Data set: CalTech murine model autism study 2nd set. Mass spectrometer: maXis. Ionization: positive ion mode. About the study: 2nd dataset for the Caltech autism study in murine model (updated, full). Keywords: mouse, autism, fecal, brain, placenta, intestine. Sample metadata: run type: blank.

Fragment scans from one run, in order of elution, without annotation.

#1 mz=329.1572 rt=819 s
# m/z	RelativeIntensity
329.1590	100
313.6928	7
310.2713	5
307.1361	5
305.6903	9
283.8948	6
283.1590	7
281.9018	24
268.2664	7
263.8918	17
253.8916	6
248.9120	5
238.9500	6
235.9004	8
209.9118	6
190.9004	6
184.0676	7
165.1091	5
158.9619	5
139.9996	5
138.9047	7
90.9745	8

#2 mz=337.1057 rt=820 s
# m/z	RelativeIntensity
337.1080	100
335.2159	17
335.1642	9
335.0866	13
320.2857	9
313.8818	6
300.8104	11
277.0683	10
268.9568	10
264.0506	7
256.2637	6
245.1813	6
241.0571	11
235.1327	9
215.1368	7
208.0956	8
184.8893	9
175.9865	9
147.1119	8
142.9507	8
132.9903	7
80.9450	10

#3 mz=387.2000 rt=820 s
# m/z	RelativeIntensity
387.2017	100
385.2561	82
385.2107	17
366.7644	6
351.8617	9
344.7798	6
341.2044	10
338.9147	8
260.9855	6
249.0869	6
242.9967	6
220.9562	5
216.9209	9
208.9147	8
184.8922	6
168.8921	8
168.0789	6
162.9955	6
138.9782	5
115.9673	7
107.9667	7
80.9473	9

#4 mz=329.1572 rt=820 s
# m/z	RelativeIntensity
329.1581	100
327.2425	6
306.9106	6
306.8282	6
306.0831	6
283.2725	6
283.1526	7
282.9002	8
281.9759	7
281.9008	15
263.8939	6
235.8990	6
234.9073	6
230.8934	6
229.1528	6
212.8863	12
210.8897	9
162.9048	6
117.9615	12
90.9786	10
82.9505	6
80.9476	6

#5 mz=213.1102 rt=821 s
# m/z	RelativeIntensity
213.1107	100
172.0871	7
170.1837	6
156.0840	6
153.9420	8
153.1228	9
130.0882	30
97.1031	8

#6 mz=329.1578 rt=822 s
# m/z	RelativeIntensity
329.1570	100
314.2459	7
309.1847	8
302.3597	7
291.2996	7
291.1972	6
284.9149	6
283.1503	6
282.9095	6
281.8953	10
280.8739	7
258.8894	10
257.9165	10
253.9136	9
231.0996	6
228.8924	6
222.8438	5
190.9047	15
189.1084	6
135.9715	6
132.9847	6
80.9479	11

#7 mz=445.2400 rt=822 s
# m/z	RelativeIntensity
445.2376	100
443.3042	26
419.9803	7
399.2377	10
393.9215	6
392.2076	7
376.9266	10
353.2285	9
341.1947	7
309.1868	7
306.8951	6
286.9982	8
245.0091	6
216.9096	7
206.8931	9
194.9609	6
179.0608	9
137.9664	5
131.1620	7
107.9657	7
86.0962	7
80.9477	10

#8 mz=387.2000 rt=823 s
# m/z	RelativeIntensity
387.1973	100
385.3260	12
385.2619	84
385.2209	7
385.1733	7
342.7833	9
341.1925	18
339.3481	7
317.2118	13
308.3029	9
304.8792	7
251.8423	9
246.8880	6
218.9201	9
216.9198	12
199.9891	10
135.0008	9
114.0752	16
95.0084	8
90.9735	20
82.8732	14
80.9473	31

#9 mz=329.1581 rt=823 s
# m/z	RelativeIntensity
329.1560	100
304.9234	6
284.1514	5
283.1535	11
282.2844	5
281.8978	7
266.9857	5
265.8925	6
263.8924	11
262.9052	5
258.8812	5
255.0926	5
253.9081	8
246.7261	7
245.8942	6
228.0487	6
195.8700	5
162.9058	6
161.0375	5
141.0964	5
135.0077	7
90.9829	7

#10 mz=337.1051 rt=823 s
# m/z	RelativeIntensity
337.1036	100
335.2194	15
329.9731	6
321.2769	12
299.1912	6
296.9881	6
294.0686	7
267.1461	8
260.8080	8
255.2475	11
252.8759	15
247.2474	7
207.0977	8
199.0520	7
192.2033	7
167.0703	13
157.1163	6
150.9382	10
140.9597	9
95.0850	6
89.0606	8
83.0791	10

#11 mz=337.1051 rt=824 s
# m/z	RelativeIntensity
337.1059	100
335.2115	11
335.1372	6
302.7973	10
299.1247	6
292.9685	6
276.1563	5
270.8836	6
247.1323	5
208.9123	6
208.8978	4
195.1767	8
189.0127	7
184.8920	8
182.8965	6
170.9960	7
170.8796	4
167.0646	5
165.0875	8
118.0532	6
83.0455	6
80.9482	5

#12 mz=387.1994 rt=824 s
# m/z	RelativeIntensity
387.2011	100
385.2908	20
385.2532	30
341.1898	8
302.8380	4
254.9641	5
238.9083	4
230.9831	5
225.0871	5
220.9592	4
220.8557	6
216.9255	4
211.0163	4
207.9761	4
191.0645	4
167.9086	5
160.9794	6
146.9091	4
132.9903	4
108.9848	6
89.0611	5
80.9497	6

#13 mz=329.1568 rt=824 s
# m/z	RelativeIntensity
329.1552	100
327.2447	13
327.2159	7
294.2936	8
290.9658	10
288.8983	7
287.1644	7
281.8981	9
268.2708	5
263.8908	37
256.8841	5
246.9787	7
240.2681	5
235.8831	14
229.1536	5
203.0632	9
190.8822	5
158.9664	11
118.9647	9
91.0532	6
90.9730	11
80.9471	7

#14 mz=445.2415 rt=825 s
# m/z	RelativeIntensity
445.2418	100
443.3347	22
443.3041	6
399.7257	4
397.2130	7
369.2616	5
341.1984	6
318.8918	4
306.9128	14
285.8096	4
277.1407	4
269.1749	4
258.0724	4
216.9216	8
209.0795	4
176.0656	4
161.0220	5
125.9743	5
85.1054	8
83.0855	4
82.9434	5
80.9476	8

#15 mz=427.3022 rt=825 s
# m/z	RelativeIntensity
427.3034	100
425.4570	8
425.2201	11
417.2973	5
379.2337	5
348.0262	4
328.9886	4
314.8696	6
285.1192	4
273.9513	6
260.1405	7
258.8883	5
258.0371	4
252.8796	5
207.0346	4
202.8986	5
115.9646	5
107.9684	5
102.1258	4
90.9753	10
90.9577	4
89.0580	5

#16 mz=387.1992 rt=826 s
# m/z	RelativeIntensity
387.2000	100
385.3372	5
385.2860	37
368.2611	6
363.7771	10
347.0328	7
344.7736	7
343.7655	6
342.7883	9
341.1916	8
339.3425	6
332.7918	6
304.3066	8
301.1634	6
272.9674	8
272.2701	6
268.9831	5
242.8459	6
216.9140	5
213.1801	6
155.9380	6
80.9468	8

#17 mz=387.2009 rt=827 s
# m/z	RelativeIntensity
387.1994	100
385.2891	38
385.2573	45
384.4099	5
379.8372	5
363.0229	5
341.1903	15
341.1393	6
340.7498	5
331.0784	6
330.8242	8
330.0366	5
329.2735	5
323.9538	8
299.0660	5
280.0820	5
221.0759	5
216.9226	7
176.9776	7
148.9222	6
139.9669	5
117.0685	5

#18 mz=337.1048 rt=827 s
# m/z	RelativeIntensity
337.1035	100
335.3105	9
335.2165	14
335.1574	19
302.8034	6
296.9756	6
290.9953	8
275.1531	6
273.1815	7
268.8492	7
252.8699	10
212.0571	7
190.9725	7
190.8980	6
188.9724	9
184.1742	8
137.1272	11
121.1002	10
111.1159	8
107.9687	7

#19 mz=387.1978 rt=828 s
# m/z	RelativeIntensity
387.1982	100
385.2971	19
385.2573	45
368.2638	5
347.9753	6
341.1971	16
286.9197	5
284.8146	7
252.8799	6
246.9738	5
233.9852	6
223.8801	5
217.1065	5
216.9262	5
208.8800	5
184.8864	6
177.0119	5
162.0157	6
135.0019	6
132.9908	7
119.0144	5
80.9477	13

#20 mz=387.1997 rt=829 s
# m/z	RelativeIntensity
387.1998	100
385.2606	23
385.1999	16
384.3211	3
366.9380	6
361.7637	3
346.9705	4
342.1976	4
341.2431	7
341.1971	7
339.3135	4
319.2338	7
316.9843	3
302.9668	4
285.8176	3
248.8575	4
236.8637	3
227.0894	3
220.8567	3
218.0516	3
162.0492	5
90.9737	3

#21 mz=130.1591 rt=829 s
# m/z	RelativeIntensity
130.1583	100
121.9675	9
120.0251	25
111.0186	23
106.0158	31
97.0116	32

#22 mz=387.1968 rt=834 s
# m/z	RelativeIntensity
387.2015	100
385.2560	35
385.1777	5
383.3157	4
352.2635	4
344.8452	5
342.7863	6
341.1950	23
339.3460	8
338.2377	6
284.7929	5
245.1176	4
221.0178	6
216.9169	4
211.9312	4
208.9100	5
191.8304	4
179.0279	4
144.9885	4
132.9880	11
92.9773	5
80.9484	16

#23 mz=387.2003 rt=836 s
# m/z	RelativeIntensity
387.1990	100
385.2940	22
385.2575	57
385.1130	4
369.0241	3
364.8154	4
363.0512	3
345.4155	4
341.1952	6
341.1125	3
325.1636	4
300.8610	4
296.7913	3
264.9651	3
264.8617	4
260.9470	5
247.0348	4
223.0815	5
218.8554	4
199.0519	5
135.9311	5
80.9465	19

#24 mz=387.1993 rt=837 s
# m/z	RelativeIntensity
387.1992	100
385.3064	7
385.2575	37
385.1738	4
341.1986	15
332.2320	4
313.0645	5
283.1608	5
254.0101	4
248.9084	4
246.9651	6
241.8012	4
208.8911	5
190.8936	5
184.9848	4
140.1511	5
135.0061	7
133.9891	4
118.9343	6
107.9634	4
87.0420	5
82.9438	10

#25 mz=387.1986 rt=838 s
# m/z	RelativeIntensity
387.1984	100
385.3268	5
385.2563	50
385.2012	5
341.1895	19
339.3423	5
316.0914	5
290.8738	6
283.1551	14
268.1784	5
231.1784	5
228.9819	6
223.0683	4
218.9203	7
216.9231	10
190.8813	7
159.1187	5
150.1355	6
149.0284	5
119.0810	8
90.9764	5
82.9440	9

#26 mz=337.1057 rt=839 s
# m/z	RelativeIntensity
337.1024	100
335.2443	11
335.1055	7
334.2103	13
324.7501	7
321.3141	7
319.2853	8
299.1662	7
270.9715	7
265.1461	9
257.0042	6
242.7701	6
236.9809	5
229.0796	6
197.0428	8
195.0680	7
179.0716	8
168.0606	9
148.9604	6
125.9794	7
118.9715	6
117.9568	6

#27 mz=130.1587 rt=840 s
# m/z	RelativeIntensity
130.1610	100
120.0267	9
118.0278	10
115.0913	7
111.0186	11
97.0089	10
87.0928	11
84.0838	9

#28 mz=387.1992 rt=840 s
# m/z	RelativeIntensity
387.2006	100
385.2560	70
384.9235	5
384.6896	5
384.3669	5
342.9572	7
342.7701	6
342.2335	4
341.1966	10
330.9886	5
297.1685	5
268.8828	7
218.9200	6
216.9250	7
213.0806	4
200.0762	4
199.1507	4
157.0249	5
134.9935	5
125.0227	5
81.0417	5
80.9480	8

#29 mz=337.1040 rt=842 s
# m/z	RelativeIntensity
337.1031	100
335.2334	10
335.1538	5
331.9706	5
315.9757	5
294.9436	6
276.8163	6
272.0712	8
270.9792	10
253.8381	6
223.1347	8
222.9401	6
218.9225	7
212.2041	5
195.1004	5
184.9780	7
184.8916	5
179.0852	14
170.9644	6
165.9261	6
123.0852	6
82.9431	13

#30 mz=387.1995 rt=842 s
# m/z	RelativeIntensity
387.2011	100
385.2928	18
385.2558	32
371.8795	4
363.9506	3
349.1316	3
342.9428	3
341.1971	5
316.9938	3
311.9601	3
283.0381	3
263.1238	3
255.1629	4
218.9155	4
200.9833	3
190.8960	2
187.1388	2
184.8896	6
162.9969	3
132.9740	2
90.9794	4
82.9451	7

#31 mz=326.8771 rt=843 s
# m/z	RelativeIntensity
325.2738	29
325.2186	14
287.9137	14
285.9123	22
281.8972	31
279.9078	80
262.8995	14
261.8957	34
260.9532	15
252.8604	17
246.9857	14
243.8855	17
235.8929	14
224.8624	14
206.2427	19
176.9738	13
169.1242	15
158.9646	100
129.0175	13
119.9438	13
107.9684	22
90.9754	46

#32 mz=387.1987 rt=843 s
# m/z	RelativeIntensity
387.1962	100
385.2544	22
385.1876	3
347.2951	3
346.9728	3
342.1934	4
340.3481	3
331.2084	2
304.9802	6
283.1481	8
263.0851	3
254.0828	2
251.1223	3
250.1178	4
223.8881	4
214.9905	2
184.8891	2
162.9524	3
132.9853	6
107.9630	3
100.1044	2
80.9476	11

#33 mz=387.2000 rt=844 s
# m/z	RelativeIntensity
387.2028	100
385.4227	6
385.2621	49
385.1914	5
371.9020	7
355.2525	7
342.2112	6
341.1917	10
302.8180	4
300.8485	7
283.1635	5
260.9653	5
244.8457	5
236.8698	8
223.1431	5
216.9230	11
208.9111	4
204.0964	6
174.0883	5
149.0624	6
90.9749	4
80.9482	5

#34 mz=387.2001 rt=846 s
# m/z	RelativeIntensity
387.1981	100
385.2581	47
385.1270	3
384.9583	4
344.9738	3
341.2027	19
327.2703	4
283.1509	3
278.8466	3
258.8187	3
250.9783	5
233.0612	3
221.0810	3
221.0176	3
216.9219	7
209.9141	3
169.1090	4
162.9976	4
148.9342	2
101.0754	4
82.9436	4
80.9486	5

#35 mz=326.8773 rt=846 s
# m/z	RelativeIntensity
325.2738	26
325.1263	16
284.9111	30
284.1521	16
279.9037	20
261.8731	16
251.9132	20
237.0033	15
233.9010	42
229.8941	14
228.8961	18
221.8810	21
220.8801	19
215.8860	18
192.8792	15
190.9005	17
171.9202	17
158.9659	60
90.9758	100
84.0858	16
83.0874	14
80.9471	15

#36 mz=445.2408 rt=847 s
# m/z	RelativeIntensity
445.2392	100
443.3354	15
443.2983	9
443.2244	5
443.0450	3
428.7137	3
400.2327	6
399.2462	6
341.1996	7
329.1366	4
284.8456	3
278.9142	6
278.8050	3
276.9355	3
234.9704	4
234.8673	3
220.8450	3
217.0846	3
216.9339	5
107.9637	5
90.9747	3
80.9517	5

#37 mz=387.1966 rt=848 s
# m/z	RelativeIntensity
387.2009	100
385.2916	26
385.2524	34
385.2129	13
341.1916	12
340.7727	5
317.7984	5
302.8262	8
265.0675	5
250.1827	6
218.9127	6
209.9678	5
200.9754	5
176.1383	5
168.0519	5
162.9993	6
138.9115	7
135.0026	5
102.0529	5
90.9766	4
82.9451	8
80.9488	15

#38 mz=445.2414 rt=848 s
# m/z	RelativeIntensity
445.2413	100
443.3319	24
443.2233	4
442.3302	4
403.7224	4
400.9617	4
400.2351	9
399.2366	5
387.1022	5
376.9518	3
341.2009	4
329.1533	4
246.9023	3
244.8489	8
231.0546	3
208.9183	4
208.8878	4
206.8862	7
184.8891	5
132.9880	6
107.9531	4
90.9778	4

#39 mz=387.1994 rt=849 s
# m/z	RelativeIntensity
387.1967	100
385.2959	17
385.2538	30
385.2162	6
342.1993	3
341.1896	4
339.3555	6
330.8520	4
318.8972	3
283.1679	3
220.8574	3
219.9249	3
218.0796	3
216.9130	4
190.8981	3
172.9051	3
143.0127	3
132.9909	4
126.8968	3
101.1119	4
88.0441	3
80.9485	5

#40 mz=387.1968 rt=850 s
# m/z	RelativeIntensity
387.2012	100
385.2494	18
381.9739	4
373.2238	4
357.8063	3
345.8180	4
342.7737	3
341.1891	11
335.0739	3
328.9781	3
316.9995	3
285.0703	3
246.8910	3
244.9624	3
233.9093	4
218.9212	4
216.9263	5
178.9620	2
120.9657	2
90.9719	4
82.9422	3
80.9477	8

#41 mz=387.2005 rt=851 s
# m/z	RelativeIntensity
387.1949	100
385.3054	16
385.2558	30
341.1900	9
329.1654	6
301.9813	7
283.1485	10
263.0576	7
259.1114	5
222.9768	5
216.9241	15
202.8992	5
190.9004	7
188.0606	5
185.8926	5
184.8923	6
162.0512	6
150.9327	5
120.9962	6
115.0371	5
101.0629	6
80.9464	22

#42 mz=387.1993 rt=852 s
# m/z	RelativeIntensity
387.1966	100
385.2850	25
385.2556	37
385.0921	4
352.7979	3
349.9833	7
342.7718	5
342.0057	4
341.1924	6
340.8302	4
284.8663	3
267.0327	4
218.9138	9
216.9289	5
205.8366	6
190.8995	4
184.8893	7
171.1059	4
97.0922	4
90.9744	6
82.9452	3
80.9495	4

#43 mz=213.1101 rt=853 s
# m/z	RelativeIntensity
213.1099	100
171.1090	10
153.1309	18
152.0827	7
130.0853	53

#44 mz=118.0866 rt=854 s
# m/z	RelativeIntensity
118.1222	6
118.0860	100
117.9796	35
117.0628	10
116.9714	23

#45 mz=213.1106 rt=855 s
# m/z	RelativeIntensity
213.1093	86
184.9990	8
131.0799	5
130.1454	8
130.0853	100
84.0733	15

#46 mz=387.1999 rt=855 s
# m/z	RelativeIntensity
387.1993	100
385.2589	30
384.2984	5
367.0030	3
361.9751	3
341.1850	7
338.9101	3
331.1295	3
329.0166	4
319.8559	3
319.2318	5
223.0603	3
223.0435	3
220.9570	3
218.9210	5
216.9236	10
197.1283	3
184.9000	5
158.0371	3
135.0029	3
90.9780	3
80.9453	4

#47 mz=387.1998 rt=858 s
# m/z	RelativeIntensity
387.1982	100
385.2581	49
385.0640	7
382.0166	5
363.9092	9
354.0930	6
349.2629	5
347.0206	5
341.1903	16
339.3413	6
320.8773	10
319.0020	8
286.8419	5
244.8523	10
227.1538	6
208.8884	5
197.1522	6
190.8985	5
134.9969	14
90.9793	6
82.9472	9
80.9457	6

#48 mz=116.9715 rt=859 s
# m/z	RelativeIntensity
116.9729	100
95.9518	6
74.9364	13

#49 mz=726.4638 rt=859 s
# m/z	RelativeIntensity
726.4659	1
724.8104	1
704.4438	1
703.4473	2
688.4442	2
687.4429	10
686.4396	47
685.4357	100

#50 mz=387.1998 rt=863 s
# m/z	RelativeIntensity
387.1988	100
385.3481	4
385.2873	25
385.2538	46
385.2102	4
385.1732	5
371.2357	4
342.2009	5
341.2003	8
273.0624	4
269.1338	5
264.9988	4
260.9429	7
230.8935	4
222.9808	3
218.9204	4
216.9217	11
184.8795	5
184.2370	5
177.0092	4
82.9451	4
80.9475	6

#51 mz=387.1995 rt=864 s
# m/z	RelativeIntensity
387.2012	100
385.2872	42
385.2591	62
375.7215	8
348.9277	6
347.0212	5
343.7844	8
341.1945	8
339.3562	7
316.9718	6
301.1894	6
270.0981	6
245.9879	6
218.9193	15
216.9231	24
185.8898	8
180.9464	7
174.0480	6
161.0005	10
134.9990	6
82.9464	15
80.9466	20

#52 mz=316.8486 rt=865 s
# m/z	RelativeIntensity
315.2289	20
315.1801	24
280.1849	20
278.0097	15
274.9743	16
274.0121	14
250.9450	15
245.1867	12
216.9175	13
198.9869	13
190.9004	27
184.8886	19
181.8074	29
175.0347	15
150.9334	20
148.9371	100
138.9053	11
132.9879	20
104.9920	11
90.9727	25
82.9476	13
80.9479	66

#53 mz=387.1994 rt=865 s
# m/z	RelativeIntensity
387.2018	100
385.2597	36
385.2216	11
370.9720	4
365.2711	5
358.9012	11
343.1936	4
342.1847	4
341.1935	6
340.1249	3
328.9599	4
304.9772	5
267.0675	4
259.0746	4
252.8730	4
218.9217	4
216.9198	16
205.0471	4
185.8886	3
184.8737	4
107.9580	4
90.9814	8

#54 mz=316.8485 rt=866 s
# m/z	RelativeIntensity
315.1818	12
315.1343	4
314.9545	6
275.8759	9
274.9208	7
260.9446	8
190.8999	16
150.9317	5
148.9300	15
118.9739	9
115.0673	10
107.9677	6
104.0043	9
90.9844	8
80.9460	100

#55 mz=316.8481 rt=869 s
# m/z	RelativeIntensity
315.1855	11
315.1311	8
314.8770	9
279.1406	8
220.8875	11
191.8980	15
150.9296	14
115.0552	11
90.9755	9
82.9435	16
82.9353	14
80.9480	100

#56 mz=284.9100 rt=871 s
# m/z	RelativeIntensity
283.2233	23
268.3027	11
263.8908	30
262.8996	11
261.9030	17
253.8807	10
251.9131	20
244.3071	16
242.2881	53
242.2574	11
241.2715	10
240.0997	10
238.8842	11
229.1582	11
226.9032	14
217.0705	15
216.9213	100
206.1903	10
176.8948	11
149.0307	10
82.9456	9
80.9470	39

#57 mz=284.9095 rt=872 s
# m/z	RelativeIntensity
283.2814	11
283.1511	25
283.1302	12
281.9187	18
279.9075	60
261.8991	25
261.8490	12
256.8925	29
252.9273	14
242.2843	100
233.8955	13
227.0949	31
218.9204	21
217.0658	11
216.9233	66
150.0697	19
148.9557	13
147.0012	12
107.0564	19
90.9771	23
82.9430	12
80.9450	35

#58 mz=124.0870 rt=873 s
# m/z	RelativeIntensity
124.0866	100
124.0343	1
123.9652	6
123.0917	14
123.0548	2

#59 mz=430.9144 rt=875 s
# m/z	RelativeIntensity
429.3187	46
429.2801	29
428.3089	17
416.2718	7
362.9199	12
320.8597	8
316.7026	8
296.9067	14
296.8523	6
294.9373	7
293.8632	9
226.9517	100
216.9249	7
193.1996	9
184.9003	10
173.0818	7
158.9606	33
136.0477	7
135.0090	6
123.0509	7
90.9756	26
80.9483	17

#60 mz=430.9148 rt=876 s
# m/z	RelativeIntensity
429.3177	23
429.2805	49
428.3424	14
428.3063	23
400.7881	8
382.7368	6
363.9288	6
362.9310	23
362.8806	9
349.9464	6
304.9753	9
294.9331	17
269.2010	6
227.9544	8
227.8291	7
226.9516	100
226.9075	9
184.8813	6
160.9775	6
158.9642	45
135.0036	6
90.9766	80

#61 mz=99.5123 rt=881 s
# m/z	RelativeIntensity
98.0080	11
97.0958	2
97.0100	100
96.9761	1
96.0101	6
94.9390	2
93.0066	2
92.9501	2
89.0021	2
88.0037	22
87.9248	1
86.9941	2
78.9986	3

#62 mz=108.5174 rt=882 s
# m/z	RelativeIntensity
107.0167	30
106.9509	3
106.0147	19
105.0140	4
101.0096	3
100.0225	3
98.9789	4
98.0390	4
98.0137	100
97.9485	8
97.0056	9
96.0095	54
95.0114	16
94.0668	5
88.0018	3
87.1206	5
87.0040	46
86.0070	15
84.0795	3
82.0117	4

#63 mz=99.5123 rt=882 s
# m/z	RelativeIntensity
98.0088	10
97.0094	100
96.0089	20
90.9472	3
90.0534	1
89.0031	3
88.0046	23
87.0038	15
77.9995	1
74.9363	3
